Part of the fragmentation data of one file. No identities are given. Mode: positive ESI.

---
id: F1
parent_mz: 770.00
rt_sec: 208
productMz: [286.162, 286.150, 270.122, 270.137, 271.134, 226.137, 177.180, 157.098, 608.543, 170.085, 768.098, 269.129, 495.474, 120.085, 133.064, 170.110, 182.082, 211.122, 195.089, 223.112, 196.096, 151.084, 240.082, 547.208, 482.412, 170.100, 148.080, 575.543]
relInt: [100, 71, 67, 54, 36, 30, 30, 26, 24, 21, 21, 20, 19, 18, 18, 18, 17, 17, 16, 16, 16, 15, 15, 15, 15, 15, 14, 14]

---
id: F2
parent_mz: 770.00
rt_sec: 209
productMz: [270.130, 286.161, 242.131, 255.136, 225.125, 271.130, 179.081, 224.116, 182.107, 254.132, 148.091, 128.068, 159.073, 184.126, 324.112, 150.053, 183.061, 493.282, 313.120, 626.666, 306.187, 286.134, 287.157, 168.087, 330.145, 179.097, 549.519, 154.078]
relInt: [100, 69, 48, 19, 17, 15, 13, 13, 13, 12, 11, 10, 10, 10, 9, 9, 9, 9, 9, 8, 8, 8, 8, 8, 7, 7, 6, 6]

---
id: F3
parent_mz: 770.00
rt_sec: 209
productMz: [286.159, 270.133, 271.129, 255.135, 549.516, 146.066, 154.071, 148.082, 240.072, 147.078, 270.112, 204.089, 422.130, 149.095, 206.101, 327.221, 287.161, 350.303, 500.233, 189.069, 225.112, 579.559, 224.088, 210.081, 242.142, 308.904, 606.592, 183.054]
relInt: [100, 70, 24, 21, 16, 15, 13, 12, 12, 11, 10, 10, 10, 9, 9, 9, 9, 8, 8, 8, 8, 8, 8, 7, 7, 7, 7, 7]

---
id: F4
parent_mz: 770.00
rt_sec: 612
productMz: [593.278, 533.253, 327.210, 173.134, 592.272, 534.258, 594.289, 107.086, 135.119, 159.117, 564.294, 145.105, 147.117, 213.163, 133.104, 157.104, 109.102, 201.164, 297.263, 189.167, 591.269, 105.072, 121.099, 161.134, 119.089, 572.188, 191.182, 189.096]
relInt: [100, 57, 45, 44, 44, 41, 34, 30, 27, 27, 27, 25, 24, 24, 24, 23, 23, 22, 21, 21, 20, 19, 18, 17, 17, 15, 15, 15]

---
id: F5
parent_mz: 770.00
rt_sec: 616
productMz: [593.283, 161.135, 159.116, 135.118, 173.134, 684.654, 533.258, 591.265, 163.152, 185.135, 592.268, 147.120, 609.277, 594.279, 121.102, 327.213, 109.103, 175.150, 313.276, 328.212, 209.132, 95.086, 133.105, 327.197, 149.028, 283.265, 201.163, 183.119]
relInt: [100, 74, 59, 58, 57, 56, 50, 49, 49, 48, 48, 47, 47, 45, 45, 42, 42, 41, 39, 38, 38, 35, 35, 35, 33, 32, 32, 30]

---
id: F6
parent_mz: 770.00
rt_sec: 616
productMz: [327.209, 593.275, 592.268, 135.116, 173.133, 533.260, 145.100, 682.636, 107.088, 149.134, 609.279, 163.114, 147.117, 534.259, 133.103, 684.649, 177.170, 409.354, 215.179, 337.278, 159.118, 171.122, 211.150, 505.231, 393.355, 551.500, 381.303, 157.101]
relInt: [100, 87, 64, 58, 54, 52, 48, 48, 48, 48, 47, 42, 42, 42, 39, 38, 37, 37, 36, 36, 34, 33, 33, 33, 32, 32, 31, 30]

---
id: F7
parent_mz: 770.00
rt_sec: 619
productMz: [593.276, 684.649, 187.146, 157.103, 173.131, 133.102, 121.100, 592.272, 591.268, 533.260, 159.116, 201.163, 147.119, 594.277, 682.629, 191.179, 161.132, 656.612, 313.272, 327.201, 655.616, 105.073, 107.085, 335.255, 227.203, 213.163, 197.137, 309.185]
relInt: [100, 96, 93, 86, 85, 75, 73, 71, 68, 67, 67, 65, 63, 62, 59, 58, 57, 52, 51, 50, 47, 47, 46, 46, 45, 44, 43, 42]

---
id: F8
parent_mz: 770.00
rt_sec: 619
productMz: [593.274, 327.213, 592.269, 533.253, 173.133, 159.117, 121.101, 147.117, 654.600, 145.103, 107.087, 167.075, 682.643, 161.135, 133.101, 283.263, 241.196, 109.100, 227.180, 201.169, 591.252, 135.117, 395.368, 311.278, 664.622, 311.307, 197.135, 685.643]
relInt: [100, 83, 78, 77, 72, 67, 66, 61, 60, 54, 53, 45, 45, 44, 43, 42, 40, 38, 36, 36, 35, 35, 33, 32, 32, 31, 31, 30]

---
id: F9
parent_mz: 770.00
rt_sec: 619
productMz: [593.275, 682.630, 121.102, 147.117, 173.132, 159.118, 119.085, 161.134, 275.201, 199.147, 133.104, 313.273, 592.272, 533.244, 654.603, 201.162, 213.165, 109.103, 105.070, 175.150, 187.154, 328.205, 107.086, 692.672, 533.267, 628.385, 696.545, 185.132]
relInt: [100, 75, 73, 65, 65, 58, 57, 56, 53, 53, 52, 51, 50, 49, 48, 48, 45, 45, 45, 44, 42, 42, 40, 39, 39, 38, 38, 37]

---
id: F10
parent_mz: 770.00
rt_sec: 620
productMz: [684.655, 147.119, 327.209, 133.101, 593.277, 654.606, 145.103, 313.275, 533.257, 197.134, 592.274, 269.226, 135.119, 217.197, 109.102, 175.151, 202.168, 682.646, 201.161, 121.102, 565.291, 157.105, 123.117, 219.219, 171.119, 591.262, 594.291, 173.138]
relInt: [100, 97, 97, 82, 70, 68, 64, 63, 61, 55, 55, 52, 50, 50, 48, 48, 47, 45, 44, 42, 41, 40, 40, 40, 40, 40, 37, 37]

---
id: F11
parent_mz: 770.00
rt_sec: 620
productMz: [593.276, 119.086, 533.252, 313.278, 682.646, 121.102, 213.166, 215.179, 159.117, 175.148, 327.211, 187.148, 591.270, 564.290, 173.133, 654.605, 341.187, 161.140, 438.197, 731.523, 109.102, 145.101, 335.259, 328.214, 594.290, 395.368, 683.642, 157.104]
relInt: [100, 92, 73, 71, 69, 69, 62, 61, 57, 55, 55, 53, 52, 51, 50, 49, 48, 47, 45, 45, 45, 44, 43, 43, 43, 42, 41, 41]

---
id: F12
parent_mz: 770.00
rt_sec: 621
productMz: [593.275, 684.653, 533.254, 107.086, 682.641, 119.088, 654.602, 313.277, 121.103, 327.210, 109.101, 564.302, 203.178, 105.070, 201.167, 159.121, 666.640, 173.130, 207.102, 145.107, 613.490, 607.391, 229.194, 316.285, 617.522, 337.270, 147.123, 189.162]
relInt: [100, 94, 86, 81, 75, 74, 68, 66, 63, 63, 62, 62, 53, 51, 49, 46, 44, 40, 39, 38, 38, 37, 37, 37, 36, 36, 35, 34]

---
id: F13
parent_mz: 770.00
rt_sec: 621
productMz: [327.208, 593.274, 684.651, 654.617, 533.256, 119.088, 591.258, 161.136, 159.117, 147.119, 313.275, 149.135, 145.103, 175.150, 592.272, 189.163, 656.608, 135.117, 105.069, 107.085, 173.130, 148.121, 109.104, 171.123, 655.606, 682.648, 283.260, 201.162]
relInt: [100, 96, 81, 75, 62, 59, 58, 55, 53, 53, 52, 51, 46, 45, 41, 40, 39, 38, 36, 36, 36, 35, 34, 34, 32, 32, 31, 29]

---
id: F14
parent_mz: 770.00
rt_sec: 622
productMz: [159.118, 135.118, 161.134, 654.600, 327.210, 147.117, 684.648, 685.659, 564.280, 682.648, 173.134, 594.284, 313.276, 107.087, 593.275, 93.074, 666.644, 592.275, 411.353, 683.650, 105.075, 401.308, 269.227, 163.114, 189.165, 591.273, 149.133, 185.136]
relInt: [100, 82, 80, 77, 65, 58, 55, 52, 51, 51, 50, 50, 47, 45, 44, 42, 37, 36, 35, 32, 32, 32, 31, 31, 31, 30, 30, 29]

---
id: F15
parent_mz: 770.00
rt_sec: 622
productMz: [327.209, 684.648, 593.284, 173.133, 147.118, 682.638, 591.257, 121.103, 215.183, 533.257, 107.087, 135.119, 197.134, 654.601, 187.151, 551.505, 277.186, 711.676, 159.120, 297.265, 131.085, 185.132, 175.153, 177.166, 328.211, 133.102, 81.068, 283.262]
relInt: [100, 89, 83, 82, 80, 72, 65, 65, 58, 56, 54, 52, 51, 47, 47, 45, 43, 42, 42, 41, 40, 40, 40, 39, 38, 37, 34, 34]

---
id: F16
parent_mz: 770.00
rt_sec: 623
productMz: [147.117, 159.117, 682.635, 327.212, 145.106, 684.656, 593.288, 654.611, 313.274, 149.135, 533.253, 105.072, 187.148, 133.101, 135.119, 201.167, 311.298, 107.087, 397.384, 95.086, 213.165, 656.625, 173.135, 328.214, 161.135, 591.273, 628.375, 199.152]
relInt: [100, 91, 79, 70, 68, 67, 66, 61, 58, 58, 54, 49, 46, 45, 41, 37, 37, 36, 35, 33, 33, 32, 32, 31, 31, 30, 30, 30]

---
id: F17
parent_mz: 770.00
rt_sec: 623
productMz: [327.209, 682.640, 159.119, 684.653, 135.118, 147.119, 656.623, 654.619, 109.102, 171.120, 119.086, 655.610, 133.106, 149.132, 105.067, 565.255, 215.178, 328.204, 533.257, 187.151, 313.277, 95.086, 290.177, 335.271, 593.286, 173.132, 397.380, 593.247]
relInt: [100, 84, 75, 73, 61, 58, 53, 52, 50, 50, 48, 48, 46, 46, 44, 44, 43, 43, 43, 42, 40, 40, 39, 38, 38, 38, 37, 37]

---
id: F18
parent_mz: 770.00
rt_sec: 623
productMz: [123.118, 107.086, 341.187, 533.255, 213.165, 327.206, 95.088, 654.619, 175.145, 628.371, 119.088, 145.103, 613.479, 696.640, 593.283, 185.132, 199.151, 592.268, 685.659, 564.289, 656.628, 177.163, 654.587, 711.666, 93.071, 215.176, 163.150, 171.112]
relInt: [100, 87, 86, 84, 79, 78, 78, 77, 75, 74, 71, 65, 65, 65, 62, 62, 60, 58, 58, 58, 57, 56, 55, 54, 53, 53, 52, 51]

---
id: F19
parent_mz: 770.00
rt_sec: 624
productMz: [682.644, 327.213, 533.264, 654.613, 119.087, 227.180, 684.648, 121.103, 159.117, 161.133, 313.277, 593.283, 145.103, 107.087, 149.131, 109.103, 135.116, 95.087, 173.131, 290.174, 591.262, 185.136, 628.371, 131.086, 262.257, 664.631, 592.269, 147.119]
relInt: [100, 66, 64, 63, 58, 56, 54, 51, 50, 49, 47, 47, 44, 44, 44, 41, 40, 39, 39, 36, 35, 35, 35, 34, 34, 34, 32, 32]

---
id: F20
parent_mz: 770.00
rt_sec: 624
productMz: [327.208, 654.602, 593.275, 684.656, 173.131, 664.613, 147.116, 121.103, 227.180, 133.101, 199.149, 533.248, 187.153, 145.102, 109.104, 215.179, 149.133, 628.376, 119.084, 135.116, 105.068, 269.232, 123.120, 93.073, 91.055, 684.633, 295.234, 313.268]
relInt: [100, 93, 63, 54, 54, 52, 50, 50, 49, 49, 48, 45, 41, 39, 38, 37, 36, 35, 34, 34, 32, 31, 31, 31, 29, 28, 28, 27]

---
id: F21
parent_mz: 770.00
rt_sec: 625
productMz: [654.611, 684.651, 173.133, 533.259, 147.118, 636.589, 327.204, 564.293, 189.165, 145.106, 696.665, 682.652, 187.150, 149.135, 655.607, 654.587, 95.086, 121.104, 161.135, 311.274, 534.491, 233.190, 575.516, 656.620, 591.265, 609.254, 592.271, 613.484]
relInt: [100, 97, 89, 78, 75, 71, 68, 58, 58, 52, 52, 52, 52, 51, 50, 50, 46, 45, 44, 43, 39, 39, 38, 38, 38, 37, 37, 37]

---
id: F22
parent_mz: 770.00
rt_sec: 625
productMz: [654.611, 159.118, 121.102, 119.089, 133.099, 682.634, 95.086, 628.375, 335.261, 684.650, 564.285, 213.165, 636.585, 593.268, 107.087, 295.239, 135.116, 710.669, 157.103, 175.149, 151.076, 173.133, 147.118, 149.134, 290.176, 327.208, 201.164, 189.162]
relInt: [100, 56, 53, 52, 47, 40, 38, 38, 38, 35, 35, 34, 34, 32, 32, 30, 30, 28, 27, 27, 26, 25, 25, 25, 25, 25, 24, 23]

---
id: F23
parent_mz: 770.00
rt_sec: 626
productMz: [327.202, 613.487, 145.103, 654.616, 684.651, 187.147, 107.087, 533.260, 119.088, 161.134, 133.101, 173.134, 393.361, 185.134, 682.638, 593.279, 337.276, 213.165, 290.176, 335.259, 594.290, 564.295, 728.676, 710.658, 309.282, 175.145, 745.579, 177.165]
relInt: [100, 99, 90, 88, 72, 66, 61, 61, 56, 54, 53, 51, 48, 48, 47, 47, 46, 44, 42, 42, 42, 41, 40, 39, 39, 38, 36, 36]

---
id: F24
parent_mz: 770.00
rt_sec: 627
productMz: [654.601, 593.273, 327.209, 147.117, 109.102, 133.102, 161.134, 171.115, 145.103, 710.669, 335.260, 175.149, 201.166, 683.639, 682.641, 564.289, 698.672, 135.119, 131.085, 533.256, 209.132, 313.272, 159.119, 613.487, 283.263, 173.132, 213.169, 107.088]
relInt: [100, 72, 70, 62, 55, 54, 51, 46, 45, 45, 43, 42, 42, 42, 40, 39, 36, 36, 35, 35, 33, 33, 32, 32, 31, 29, 29, 29]

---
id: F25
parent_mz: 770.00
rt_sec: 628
productMz: [654.608, 159.118, 682.640, 593.281, 147.118, 710.666, 121.100, 684.646, 327.213, 119.088, 187.149, 283.266, 161.135, 613.482, 149.134, 683.635, 636.599, 335.264, 628.380, 655.602, 173.135, 145.099, 95.088, 203.179, 109.102, 551.499, 189.096, 711.675]
relInt: [100, 84, 83, 77, 68, 64, 60, 55, 52, 51, 51, 51, 50, 46, 45, 45, 43, 43, 39, 39, 39, 37, 36, 36, 35, 34, 33, 32]

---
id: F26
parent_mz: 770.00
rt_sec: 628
productMz: [654.608, 159.116, 682.629, 161.132, 147.116, 684.640, 564.288, 313.277, 710.670, 107.087, 636.597, 593.282, 683.628, 135.120, 121.103, 105.070, 133.105, 283.266, 131.088, 171.141, 225.167, 191.106, 203.175, 613.479, 119.082, 613.521, 327.225, 592.263]
relInt: [100, 91, 90, 88, 76, 68, 68, 66, 66, 62, 61, 60, 50, 49, 49, 48, 47, 46, 43, 42, 41, 40, 40, 40, 40, 39, 39, 38]

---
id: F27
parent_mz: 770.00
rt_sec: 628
productMz: [654.610, 327.201, 682.634, 175.149, 159.120, 109.101, 201.168, 105.070, 107.085, 335.258, 147.117, 313.277, 655.610, 684.655, 121.104, 593.272, 173.135, 710.672, 666.635, 149.132, 683.646, 628.377, 177.162, 593.295, 685.662, 594.280, 290.178, 684.632]
relInt: [100, 61, 59, 57, 51, 49, 47, 47, 46, 44, 43, 42, 42, 41, 38, 37, 37, 36, 34, 34, 34, 33, 33, 31, 31, 31, 30, 29]

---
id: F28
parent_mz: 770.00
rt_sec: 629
productMz: [654.607, 533.254, 684.646, 613.490, 593.281, 682.627, 149.134, 710.675, 591.260, 239.181, 135.120, 564.291, 187.151, 655.620, 119.086, 199.152, 201.168, 107.088, 203.182, 145.102, 680.608, 109.101, 327.214, 161.135, 594.287, 411.355, 121.101, 369.338]
relInt: [100, 67, 67, 61, 59, 57, 51, 48, 46, 45, 44, 41, 41, 40, 40, 39, 39, 38, 38, 38, 37, 35, 34, 33, 33, 32, 31, 30]

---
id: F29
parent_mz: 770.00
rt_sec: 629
productMz: [654.615, 159.118, 682.639, 119.086, 147.116, 654.590, 636.601, 593.276, 564.293, 710.661, 201.166, 684.642, 591.268, 121.104, 666.638, 341.305, 533.258, 327.208, 328.211, 683.642, 594.290, 685.658, 105.073, 283.259, 109.103, 161.130, 107.085, 213.163]
relInt: [100, 78, 72, 68, 67, 64, 62, 58, 58, 55, 54, 54, 50, 50, 49, 48, 48, 47, 46, 46, 44, 44, 43, 42, 40, 38, 38, 38]

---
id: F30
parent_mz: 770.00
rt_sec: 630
productMz: [327.208, 654.609, 710.665, 175.146, 593.278, 682.631, 613.487, 592.263, 95.085, 145.107, 135.117, 133.102, 189.167, 109.102, 313.273, 185.137, 664.616, 684.651, 341.189, 655.613, 163.150, 131.087, 429.376, 147.118, 685.663, 93.069, 523.473, 159.118]
relInt: [100, 73, 67, 60, 59, 55, 50, 48, 48, 48, 47, 45, 45, 44, 43, 43, 43, 43, 42, 38, 37, 36, 36, 34, 34, 33, 33, 33]

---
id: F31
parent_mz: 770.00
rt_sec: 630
productMz: [654.606, 684.645, 327.208, 159.119, 135.119, 682.640, 145.105, 149.134, 656.625, 161.134, 187.150, 636.603, 533.265, 696.655, 564.291, 593.286, 133.103, 255.214, 397.385, 147.118, 655.608, 149.026, 593.267, 710.683, 666.631, 628.376, 601.525, 680.658]
relInt: [100, 51, 47, 42, 35, 33, 33, 32, 29, 27, 25, 24, 24, 23, 22, 22, 21, 20, 19, 19, 17, 17, 16, 15, 15, 15, 15, 15]

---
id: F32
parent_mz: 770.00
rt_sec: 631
productMz: [654.602, 593.282, 149.135, 159.118, 682.635, 147.117, 684.651, 161.135, 710.665, 133.103, 175.152, 135.116, 655.607, 429.379, 227.179, 683.636, 666.646, 313.273, 533.258, 163.149, 157.104, 275.203, 594.284, 551.498, 121.104, 125.099, 171.106, 283.263]
relInt: [100, 64, 59, 54, 53, 51, 47, 46, 42, 37, 36, 31, 30, 28, 28, 28, 26, 26, 25, 25, 25, 24, 24, 24, 24, 24, 23, 23]

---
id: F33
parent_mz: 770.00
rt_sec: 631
productMz: [593.276, 654.607, 147.118, 327.209, 684.644, 682.637, 655.607, 683.639, 685.660, 533.261, 564.285, 656.614, 119.089, 135.120, 145.103, 613.478, 105.073, 159.115, 109.103, 161.135, 684.663, 175.147, 283.267, 201.166, 173.135, 187.149, 637.595, 666.649]
relInt: [100, 79, 67, 60, 52, 48, 47, 47, 47, 46, 44, 43, 42, 39, 38, 35, 35, 34, 34, 32, 32, 31, 31, 31, 30, 29, 29, 27]

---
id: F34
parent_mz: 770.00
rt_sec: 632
productMz: [655.614, 533.260, 593.277, 654.612, 145.102, 682.639, 187.155, 654.591, 159.117, 135.118, 201.167, 684.652, 666.638, 161.135, 211.149, 121.103, 173.132, 197.134, 213.164, 109.104, 189.164, 327.213, 754.598, 135.084, 133.099, 163.150, 341.187, 683.649]
relInt: [100, 96, 95, 85, 81, 76, 69, 64, 61, 61, 60, 58, 58, 57, 52, 49, 46, 46, 46, 46, 45, 44, 38, 38, 37, 36, 36, 36]

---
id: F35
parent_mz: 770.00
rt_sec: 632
productMz: [654.601, 283.265, 159.116, 593.277, 682.637, 684.649, 133.102, 327.210, 109.101, 533.274, 683.643, 151.078, 107.083, 591.268, 175.150, 594.284, 173.133, 147.119, 533.249, 609.271, 121.102, 187.148, 710.660, 119.085, 280.266, 169.104, 161.133, 696.649]
relInt: [100, 92, 92, 91, 85, 77, 71, 70, 64, 60, 55, 49, 48, 47, 46, 44, 43, 41, 40, 40, 39, 39, 39, 39, 37, 37, 37, 36]

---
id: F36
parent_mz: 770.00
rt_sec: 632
productMz: [593.280, 654.601, 173.136, 107.087, 682.646, 145.104, 685.649, 161.132, 684.643, 123.118, 533.249, 159.117, 313.275, 283.261, 666.642, 335.263, 564.282, 594.284, 95.087, 133.101, 213.161, 613.494, 683.636, 191.105, 611.464, 203.176, 255.230, 339.297]
relInt: [100, 69, 67, 61, 60, 60, 57, 56, 55, 54, 50, 50, 49, 49, 49, 48, 47, 46, 42, 39, 39, 38, 36, 33, 33, 32, 31, 31]

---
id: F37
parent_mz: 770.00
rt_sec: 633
productMz: [654.606, 173.133, 682.639, 593.287, 533.253, 121.102, 327.211, 107.087, 564.288, 135.119, 683.643, 241.197, 591.267, 283.269, 684.651, 189.088, 636.594, 199.149, 163.110, 696.653, 171.116, 666.639, 316.291, 133.103, 211.151, 565.292, 655.615, 147.119]
relInt: [100, 76, 51, 46, 45, 39, 37, 35, 34, 33, 32, 32, 31, 31, 30, 29, 29, 28, 27, 27, 26, 26, 25, 25, 24, 24, 24, 24]

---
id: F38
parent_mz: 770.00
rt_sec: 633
productMz: [654.607, 145.101, 682.638, 283.267, 613.484, 564.285, 313.282, 159.118, 327.207, 123.118, 135.116, 201.168, 593.280, 175.150, 696.651, 684.653, 551.499, 147.120, 710.663, 105.070, 187.145, 636.594, 655.631, 640.594, 171.119, 109.102, 149.132, 241.197]
relInt: [100, 69, 64, 64, 58, 55, 55, 53, 48, 47, 46, 46, 45, 44, 42, 41, 41, 41, 40, 39, 38, 37, 35, 34, 34, 33, 32, 31]

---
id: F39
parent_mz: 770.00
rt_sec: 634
productMz: [654.602, 684.656, 682.640, 147.117, 145.102, 655.605, 161.135, 593.277, 327.213, 119.088, 613.487, 636.603, 564.288, 159.121, 710.670, 683.652, 121.102, 313.278, 109.103, 95.087, 185.133, 685.657, 175.155, 105.070, 227.175, 533.258, 93.069, 551.266]
relInt: [100, 77, 73, 65, 62, 58, 54, 52, 52, 52, 51, 49, 46, 46, 45, 43, 40, 39, 38, 37, 37, 36, 36, 36, 34, 33, 33, 32]

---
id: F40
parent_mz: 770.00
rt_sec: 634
productMz: [654.607, 684.653, 159.120, 655.605, 147.118, 564.290, 593.281, 611.466, 682.629, 119.082, 327.210, 726.661, 283.271, 157.103, 592.268, 133.103, 636.598, 683.633, 594.287, 591.252, 313.271, 161.137, 640.586, 710.677, 215.182, 531.237, 121.102, 533.265]
relInt: [100, 65, 57, 55, 55, 53, 50, 47, 45, 41, 40, 40, 37, 35, 35, 34, 34, 33, 33, 32, 31, 30, 29, 29, 29, 29, 28, 28]

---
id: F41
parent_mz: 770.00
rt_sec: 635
productMz: [654.607, 283.272, 682.619, 564.290, 684.654, 109.102, 147.117, 656.619, 187.151, 119.086, 145.103, 592.266, 159.121, 107.088, 682.642, 683.641, 290.178, 327.214, 710.677, 698.656, 105.068, 531.236, 593.284, 611.464, 313.286, 395.365, 397.384, 636.594]
relInt: [100, 58, 55, 54, 52, 51, 49, 44, 43, 42, 41, 40, 39, 38, 35, 35, 33, 33, 32, 32, 31, 30, 30, 30, 30, 29, 29, 28]

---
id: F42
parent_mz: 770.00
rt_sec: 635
productMz: [654.605, 327.204, 593.284, 533.258, 175.152, 159.115, 133.105, 655.613, 682.631, 151.077, 173.138, 684.659, 564.297, 119.088, 313.280, 310.149, 161.134, 147.115, 283.269, 397.375, 95.086, 710.640, 201.163, 701.653, 282.283, 173.129, 700.646, 107.087]
relInt: [100, 73, 57, 56, 53, 52, 50, 44, 42, 40, 37, 36, 36, 35, 34, 32, 32, 30, 29, 28, 28, 27, 26, 26, 26, 25, 24, 24]

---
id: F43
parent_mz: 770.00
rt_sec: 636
productMz: [654.596, 533.261, 593.275, 550.278, 159.117, 145.102, 682.635, 327.208, 283.267, 564.297, 283.241, 683.634, 696.656, 313.273, 655.609, 107.088, 149.135, 534.262, 397.384, 161.134, 339.296, 664.628, 175.149, 191.107, 654.616, 684.643, 684.665, 173.130]
relInt: [100, 98, 93, 91, 88, 79, 79, 79, 77, 73, 72, 70, 57, 57, 55, 54, 49, 47, 46, 46, 45, 44, 42, 41, 41, 40, 40, 39]

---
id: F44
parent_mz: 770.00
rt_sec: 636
productMz: [550.272, 283.261, 654.607, 593.285, 327.208, 682.645, 159.116, 119.087, 564.288, 147.118, 655.614, 133.101, 710.679, 145.102, 297.256, 109.099, 203.176, 135.119, 636.592, 290.180, 121.103, 243.213, 149.098, 95.088, 201.165, 189.164, 533.253, 123.119]
relInt: [100, 71, 60, 48, 46, 45, 39, 39, 32, 31, 29, 29, 28, 28, 27, 27, 27, 26, 25, 24, 24, 24, 23, 22, 22, 22, 22, 22]

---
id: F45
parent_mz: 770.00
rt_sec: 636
productMz: [550.274, 551.274, 654.607, 684.651, 159.116, 161.134, 327.212, 593.278, 119.087, 255.211, 187.147, 149.135, 173.136, 313.277, 682.648, 147.119, 133.105, 710.676, 636.586, 290.182, 698.660, 564.286, 175.150, 283.268, 552.278, 135.117, 105.071, 700.640]
relInt: [100, 37, 37, 29, 20, 19, 19, 18, 17, 16, 15, 15, 15, 15, 15, 14, 13, 13, 13, 13, 13, 12, 12, 12, 11, 11, 11, 11]

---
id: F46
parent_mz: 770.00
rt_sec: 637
productMz: [550.275, 551.273, 283.238, 654.607, 593.279, 283.267, 159.117, 135.118, 255.206, 313.273, 684.650, 280.042, 564.289, 121.101, 269.232, 533.254, 157.123, 149.134, 173.135, 284.246, 189.167, 411.366, 327.211, 119.088, 161.131, 655.620, 710.660, 147.119]
relInt: [100, 41, 21, 20, 18, 15, 11, 11, 10, 10, 10, 10, 10, 9, 9, 9, 9, 9, 9, 9, 9, 9, 8, 8, 8, 7, 7, 7]

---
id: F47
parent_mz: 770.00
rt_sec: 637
productMz: [550.274, 551.276, 255.210, 283.238, 593.276, 654.609, 248.074, 147.118, 157.124, 161.135, 682.641, 109.103, 684.648, 119.088, 159.118, 327.211, 683.645, 173.135, 189.168, 121.099, 564.285, 135.119, 533.260, 93.072, 666.638, 309.278, 283.264, 213.166]
relInt: [100, 34, 16, 15, 10, 9, 9, 9, 8, 7, 7, 7, 7, 7, 6, 5, 5, 5, 5, 5, 5, 5, 5, 5, 4, 4, 4, 4]

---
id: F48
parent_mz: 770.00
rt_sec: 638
productMz: [550.273, 551.276, 283.241, 682.640, 552.277, 654.608, 593.272, 533.252, 105.072, 283.266, 255.209, 684.657, 149.135, 133.104, 135.119, 203.185, 327.207, 395.370, 175.150, 159.121, 157.121, 201.165, 564.294, 147.118, 121.105, 95.085, 696.649, 189.166]
relInt: [100, 27, 22, 13, 12, 11, 9, 9, 7, 7, 7, 7, 7, 7, 7, 6, 6, 6, 6, 6, 5, 5, 5, 5, 5, 5, 5, 5]

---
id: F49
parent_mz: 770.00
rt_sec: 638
productMz: [550.273, 551.279, 283.242, 552.283, 654.608, 682.640, 684.648, 109.101, 593.276, 145.098, 255.213, 159.118, 147.121, 201.165, 280.043, 157.123, 107.087, 533.254, 199.150, 248.070, 215.181, 283.267, 119.087, 636.584, 710.676, 187.153, 655.618, 551.499]
relInt: [100, 33, 22, 14, 14, 11, 10, 10, 10, 10, 8, 8, 8, 8, 8, 7, 7, 7, 7, 7, 6, 6, 6, 6, 5, 5, 5, 5]

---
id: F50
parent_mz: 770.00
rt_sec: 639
productMz: [550.276, 551.276, 283.237, 654.603, 159.118, 684.654, 564.283, 163.148, 173.135, 290.172, 552.274, 283.269, 682.657, 157.123, 147.117, 133.102, 145.104, 255.210, 593.275, 248.069, 594.283, 105.071, 397.385, 309.281, 95.088, 119.088, 157.102, 109.101]
relInt: [100, 37, 16, 14, 14, 13, 12, 11, 10, 10, 9, 9, 9, 9, 9, 9, 8, 8, 8, 7, 7, 7, 7, 7, 7, 6, 6, 6]

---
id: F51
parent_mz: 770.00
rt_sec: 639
productMz: [550.274, 551.277, 654.601, 159.119, 593.284, 283.237, 149.135, 283.267, 685.651, 682.638, 269.228, 145.104, 313.278, 173.135, 255.213, 594.278, 121.103, 655.622, 564.295, 147.117, 551.253, 710.667, 683.630, 533.254, 636.578, 335.265, 163.111, 107.087]
relInt: [100, 34, 25, 21, 20, 14, 14, 13, 12, 12, 11, 11, 11, 10, 9, 9, 9, 9, 9, 9, 9, 9, 8, 8, 8, 8, 8, 8]

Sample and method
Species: Sceletium
Extract: methanol
Material: leaf
Method: UPLC BEH C18, Synapt G2 qToF, ESI positive, MSE
Project: Sceletium Molecular Networking - All Data
Tags: sceletium, alkaloid
